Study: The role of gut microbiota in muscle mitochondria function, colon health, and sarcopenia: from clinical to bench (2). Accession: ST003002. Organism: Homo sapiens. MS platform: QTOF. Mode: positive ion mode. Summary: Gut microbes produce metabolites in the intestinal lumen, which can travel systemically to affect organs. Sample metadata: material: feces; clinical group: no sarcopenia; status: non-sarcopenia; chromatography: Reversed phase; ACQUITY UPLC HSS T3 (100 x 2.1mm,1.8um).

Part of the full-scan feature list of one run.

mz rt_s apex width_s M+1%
791.2 690 3.6e2 32 -
159.0 693 3.8e2 26 -
165.1 693 1.1e3 4 -
792.2 693 3.6e2 7 -
228.2 693 3.2e2 4 -
417.3 695 2.6e2 3 -
455.3 696 1.4e3 5 29
418.3 696 4.1e2 3 -
663.5 698 3.7e2 62 -
512.4 699 3.1e2 6 -
658.5 700 2.5e2 4 -
791.2 703 3.4e2 6 -
658.5 705 2.5e2 4 -
469.3 705 1.4e3 4 29
631.5 712 7.0e2 8 -
512.4 712 2.6e2 4 -
229.1 713 2.8e2 2 -
429.3 717 9.4e2 9 -
438.4 719 2.9e2 5 -
663.5 719 2.9e2 2 -
529.9 722 1.2e3 4 -
570.9 723 6.4e2 4 -
130.2 723 5.8e2 7 -
101.1 723 4.3e2 2 -
487.4 723 5.0e2 4 -
399.3 723 2.9e2 2 -
469.3 724 1.3e3 13 35
457.3 724 3.5e2 3 -
80.9 724 1.2e3 2 -
381.3 724 4.8e2 2 -
531.4 724 3.0e2 2 -
159.0 725 3.6e2 33 -
245.0 725 6.6e2 2 -
203.0 726 1.3e3 2 -
361.0 727 1.1e3 1 -
247.0 728 1.3e3 2 -
279.0 728 7.2e2 3 -
481.0 728 8.5e2 2 -
83.0 728 8.3e2 2 -
579.0 728 7.6e2 10 -
381.3 728 6.1e2 11 -
126.0 728 6.0e2 2 -
436.9 728 5.1e2 12 -
282.0 729 8.9e2 2 -
354.9 729 8.6e2 9 -
557.0 729 9.3e2 2 -
261.0 730 1.5e3 5 -
159.0 730 1.3e3 2 -
654.9 730 1.2e3 4 -
418.9 730 8.1e2 4 -
457.3 730 7.1e2 4 -
590.9 730 6.2e2 4 -
888.9 730 4.7e2 2 -
576.9 730 4.5e2 3 -
514.9 730 3.3e2 6 -
812.9 730 3.3e2 2 -
343.0 730 3.2e2 7 -
730.9 730 1.3e3 3 -
432.9 730 1.2e3 4 -
276.9 730 1.1e3 5 -
315.0 730 1.1e3 4 -
103.0 730 6.9e2 12 -
187.1 730 5.9e2 16 -
434.9 730 4.6e2 4 -
512.9 730 4.6e2 4 -
532.9 730 3.8e2 3 -
100.0 731 7.3e2 9 -
199.0 731 6.9e2 5 -
316.0 731 6.1e2 5 -
160.0 732 1.4e3 9 -
356.9 732 7.1e2 9 -
374.9 732 5.2e2 14 -
101.0 732 4.2e2 7 -
85.9 732 2.7e2 4 -
292.9 732 2.5e2 2 -
216.9 733 2.8e2 7 -
199.0 734 5.4e2 5 -
175.0 735 5.4e2 15 -
456.9 735 3.4e2 8 -
279.0 736 3.9e2 11 -
105.0 741 1.2e3 10 -
156.0 741 3.1e2 5 -
159.0 743 6.1e2 3 -
80.9 744 5.2e2 6 -
74.9 744 5.2e2 4 -
205.1 744 4.2e2 9 -
116.0 744 3.6e2 3 -
163.1 745 1.4e3 18 -
87.0 745 7.7e2 16 -
89.1 745 5.0e2 15 -
107.1 746 5.4e2 18 -
160.0 747 2.9e2 4 -
339.0 749 4.2e2 5 -
263.0 750 4.5e2 2 -
181.0 750 1.6e3 11 -
159.0 751 6.7e2 6 -
160.0 753 3.8e2 3 -
157.0 757 1.5e3 18 -
194.0 757 3.1e2 3 -
74.9 757 2.9e2 11 -
